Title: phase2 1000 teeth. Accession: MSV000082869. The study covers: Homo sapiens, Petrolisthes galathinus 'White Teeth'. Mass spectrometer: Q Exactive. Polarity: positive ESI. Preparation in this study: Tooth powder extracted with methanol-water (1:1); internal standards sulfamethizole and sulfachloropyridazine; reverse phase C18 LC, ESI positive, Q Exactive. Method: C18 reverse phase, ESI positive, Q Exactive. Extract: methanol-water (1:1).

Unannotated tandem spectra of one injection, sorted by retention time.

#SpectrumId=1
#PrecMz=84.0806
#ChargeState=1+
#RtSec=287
[84.0807 1000]
[80.3683 40]
END

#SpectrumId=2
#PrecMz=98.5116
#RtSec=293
[87.0039 1000]
[90.9474 192]
[96.0091 83]
[77.9991 55]
[81.0448 47]
END

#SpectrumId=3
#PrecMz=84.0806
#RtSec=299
[84.0807 1000]
[79.7485 36]
END

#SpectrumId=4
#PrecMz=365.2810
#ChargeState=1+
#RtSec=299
[327.3077 1000]
[365.2818 538]
[104.0703 140]
[105.0736 35]
[329.3134 34]
[83.0855 17]
[97.1010 13]
END

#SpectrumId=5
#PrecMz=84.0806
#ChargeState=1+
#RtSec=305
[84.0443 1000]
[84.0807 711]
[84.0555 145]
END

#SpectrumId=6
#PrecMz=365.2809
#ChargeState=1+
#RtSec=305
[327.3077 1000]
[365.2817 602]
[104.0703 123]
[329.3135 33]
[105.0737 29]
[83.0855 24]
[97.1008 19]
END

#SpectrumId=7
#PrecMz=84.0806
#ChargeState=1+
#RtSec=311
[84.0443 1000]
[84.0807 546]
[84.0556 146]
END

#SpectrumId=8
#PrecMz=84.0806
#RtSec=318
[84.0807 1000]
[76.3861 46]
END

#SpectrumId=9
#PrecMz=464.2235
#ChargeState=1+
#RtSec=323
[217.0179 1000]
[464.2238 761]
[210.2212 306]
[428.2470 147]
[246.1978 142]
[153.0462 127]
[212.2368 115]
[181.0410 95]
[146.0724 35]
[117.0698 29]
[145.0644 25]
[174.9707 23]
[248.2135 22]
[119.0854 12]
[292.2987 10]
[189.0227 10]
END

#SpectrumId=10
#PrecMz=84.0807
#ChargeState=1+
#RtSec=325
[84.0444 1000]
[84.0808 689]
[84.0556 152]
END

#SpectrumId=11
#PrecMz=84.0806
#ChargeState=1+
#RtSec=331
[84.0807 1000]
[77.2514 47]
END

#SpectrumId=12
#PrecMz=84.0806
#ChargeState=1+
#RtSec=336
[84.0807 1000]
[76.9860 36]
END

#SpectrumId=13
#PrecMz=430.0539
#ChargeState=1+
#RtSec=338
[217.0177 1000]
[212.2368 327]
[153.0462 120]
[214.2525 118]
[181.0410 93]
[224.0468 31]
[146.0723 30]
[117.0695 29]
[174.9710 24]
[145.0644 22]
[226.0444 14]
[189.0225 12]
[89.0595 12]
[151.0966 11]
[333.2977 10]
END

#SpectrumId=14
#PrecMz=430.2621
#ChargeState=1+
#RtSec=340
[217.0176 1000]
[430.2626 817]
[212.2367 342]
[214.2523 118]
[153.0461 107]
[181.0408 76]
[146.0721 29]
[117.0695 26]
[174.9706 22]
[145.0644 20]
[389.1040 11]
[189.0225 10]
END

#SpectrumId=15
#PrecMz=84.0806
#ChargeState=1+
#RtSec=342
[84.0807 1000]
[75.3604 29]
END

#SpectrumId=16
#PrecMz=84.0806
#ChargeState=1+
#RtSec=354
[84.0807 1000]
[84.0443 985]
[84.0554 243]
[84.0636 152]
END

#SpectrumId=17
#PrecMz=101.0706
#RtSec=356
[101.0708 1000]
[101.0787 203]
[101.0344 190]
[101.1068 51]
[101.1154 46]
END

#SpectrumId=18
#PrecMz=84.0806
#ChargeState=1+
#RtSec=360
[84.0444 1000]
[84.0807 860]
[84.0557 193]
[84.0637 154]
END

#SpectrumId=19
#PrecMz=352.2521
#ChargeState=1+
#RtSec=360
[92.0259 1000]
[352.2541 785]
[128.0025 106]
[316.2403 95]
[280.2624 87]
[196.2055 87]
[264.2677 71]
[278.2471 70]
[85.1011 57]
[320.1416 33]
[95.0853 22]
[266.0937 21]
[109.1007 19]
[152.1071 18]
[81.0697 17]
END

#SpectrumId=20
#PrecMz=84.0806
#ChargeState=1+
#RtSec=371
[84.0807 1000]
[81.9219 47]
END

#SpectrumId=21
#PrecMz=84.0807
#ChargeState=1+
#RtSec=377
[84.0807 1000]
[79.9785 43]
END

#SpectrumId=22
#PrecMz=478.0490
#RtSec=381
[478.0493 1000]
[424.0621 829]
[208.0519 201]
[199.0070 187]
[243.0206 148]
[227.9972 131]
[172.9916 88]
[129.0695 76]
[128.0617 71]
[242.0129 70]
[178.0413 66]
[217.0178 62]
[460.0389 50]
[163.0307 40]
[188.9865 38]
[125.0150 32]
[130.0773 29]
[382.0157 25]
[425.0703 25]
[145.0643 23]
[165.0464 22]
[164.0383 21]
[206.0358 20]
[224.0463 19]
[244.0277 18]
[181.0409 18]
[158.9758 17]
[173.0835 17]
END

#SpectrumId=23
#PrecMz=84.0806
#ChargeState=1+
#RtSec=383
[84.0806 1000]
[81.0350 45]
END

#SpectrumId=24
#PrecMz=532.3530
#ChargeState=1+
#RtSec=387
[119.0852 1000]
[120.0885 371]
[133.0644 144]
[375.1712 99]
[134.0677 49]
[319.1085 43]
[431.2335 40]
[91.0539 35]
[487.2955 31]
[532.3516 29]
[263.0459 23]
[111.0438 17]
[83.0490 13]
[92.0573 11]
[81.0335 11]
[135.0801 10]
[263.1260 10]
END

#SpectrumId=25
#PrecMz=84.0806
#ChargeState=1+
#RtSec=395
[84.0807 1000]
[84.0443 745]
[84.0555 373]
[84.0637 207]
END

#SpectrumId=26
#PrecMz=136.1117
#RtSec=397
[91.0541 1000]
[136.1118 251]
END

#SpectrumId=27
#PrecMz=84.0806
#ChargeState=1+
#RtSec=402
[84.0807 1000]
[84.0442 574]
[84.0556 316]
[84.0637 244]
END

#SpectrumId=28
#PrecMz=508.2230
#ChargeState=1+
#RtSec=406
[490.2130 1000]
[508.2220 615]
[465.1695 163]
[466.1756 94]
[163.1109 60]
[448.1662 50]
[330.0885 25]
[491.2887 24]
[197.0595 23]
[316.0722 23]
[435.2286 22]
[358.1193 21]
[379.1671 19]
[493.2009 12]
[344.1028 11]
[149.0955 11]
[475.1864 11]
END

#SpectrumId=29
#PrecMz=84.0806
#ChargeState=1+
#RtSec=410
[84.0807 1000]
[84.0443 534]
[84.0635 254]
[84.0556 182]
END

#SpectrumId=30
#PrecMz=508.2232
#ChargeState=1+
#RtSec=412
[297.2778 1000]
[508.2215 754]
[466.1765 175]
[448.1667 135]
[447.1595 114]
[320.1753 44]
[490.2122 43]
[493.1991 34]
[358.1568 22]
[317.0808 18]
[360.1723 18]
[465.1679 18]
[358.1168 16]
[291.1354 15]
[472.2521 15]
[95.0855 14]
[478.1741 14]
[147.1166 13]
[404.1047 13]
[217.0176 13]
[81.0698 12]
[109.1007 12]
[332.0669 12]
[133.0860 12]
[97.0640 11]
[83.0853 11]
[107.0854 11]
[299.3743 11]
END

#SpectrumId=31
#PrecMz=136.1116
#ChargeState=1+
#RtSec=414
[91.0540 1000]
[136.1117 255]
END

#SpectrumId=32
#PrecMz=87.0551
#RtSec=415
[87.0551 1000]
[80.7123 17]
END

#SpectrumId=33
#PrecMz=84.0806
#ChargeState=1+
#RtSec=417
[84.0807 1000]
[84.0444 381]
[84.0634 279]
[84.0556 257]
END

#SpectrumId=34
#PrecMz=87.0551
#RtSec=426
[87.0552 1000]
[87.0630 218]
[87.0915 161]
[87.0997 29]
END

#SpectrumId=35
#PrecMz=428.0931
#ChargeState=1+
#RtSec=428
[428.0936 1000]
[121.9659 765]
[139.0306 646]
[144.9818 399]
[142.1224 154]
[162.9684 153]
[255.2313 117]
[205.0279 99]
[174.1480 92]
[103.9552 89]
[368.0937 89]
[287.1781 50]
[386.0467 49]
[176.9860 49]
[143.0256 47]
[191.0117 40]
[247.0757 36]
[233.0591 35]
[219.0439 33]
[97.1010 33]
[162.9803 30]
[382.1429 29]
[174.0338 27]
[180.9923 26]
[175.9757 26]
[114.9001 25]
[194.9583 25]
[300.3627 25]
END

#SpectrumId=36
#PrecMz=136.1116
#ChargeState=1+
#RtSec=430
[91.0540 1000]
[136.1117 242]
END

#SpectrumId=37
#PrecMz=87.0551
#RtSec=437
[87.0551 1000]
[80.0609 22]
END

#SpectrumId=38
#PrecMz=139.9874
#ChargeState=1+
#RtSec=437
[116.9716 1000]
[112.0866 58]
[98.9612 46]
[139.9874 42]
[98.0710 37]
[85.1146 22]
END

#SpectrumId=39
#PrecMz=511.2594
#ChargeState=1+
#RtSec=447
[328.1218 1000]
[511.2601 470]
[382.1691 274]
[426.1585 262]
[258.0438 209]
[408.1481 171]
[244.0283 131]
[81.0699 64]
[95.0852 44]
[232.0278 36]
[314.1049 36]
[233.0357 30]
[296.0591 28]
[368.1519 26]
[380.1534 26]
[82.0773 23]
[270.0435 21]
[109.1005 19]
[354.1376 16]
[440.1740 16]
[312.0892 14]
[284.0584 14]
END

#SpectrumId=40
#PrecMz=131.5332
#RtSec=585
[88.0040 1000]
[115.9636 377]
[97.0092 233]
[78.9988 53]
[116.9717 52]
[111.0198 45]
[121.9657 44]
[100.0139 32]
[113.9633 31]
[87.0039 27]
[99.0134 10]
END

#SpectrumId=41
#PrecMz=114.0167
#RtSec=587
[91.0009 1000]
[81.9958 201]
[90.9475 71]
[100.0061 37]
[108.9580 16]
[80.9311 12]
END

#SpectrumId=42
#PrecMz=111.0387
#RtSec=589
[88.0040 1000]
[97.0093 497]
[87.0039 283]
[79.0178 106]
[77.9988 36]
[94.0287 34]
[96.0090 31]
[90.9475 29]
[99.0131 29]
[78.9987 23]
[106.0147 17]
[83.0602 16]
[108.9581 12]
[100.0109 11]
END

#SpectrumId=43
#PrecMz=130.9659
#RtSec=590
[87.0039 1000]
[113.9633 780]
[77.9987 178]
[88.0039 55]
[96.0090 38]
[99.0134 36]
[114.9652 24]
[90.9474 23]
[125.9606 20]
[97.0092 18]
[115.9635 18]
[107.9501 17]
[110.0196 15]
END

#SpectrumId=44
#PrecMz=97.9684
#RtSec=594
[87.0039 1000]
[90.9475 327]
[86.0062 109]
[77.9987 107]
[96.0090 92]
[88.9522 16]
[77.0012 15]
[95.0114 13]
END
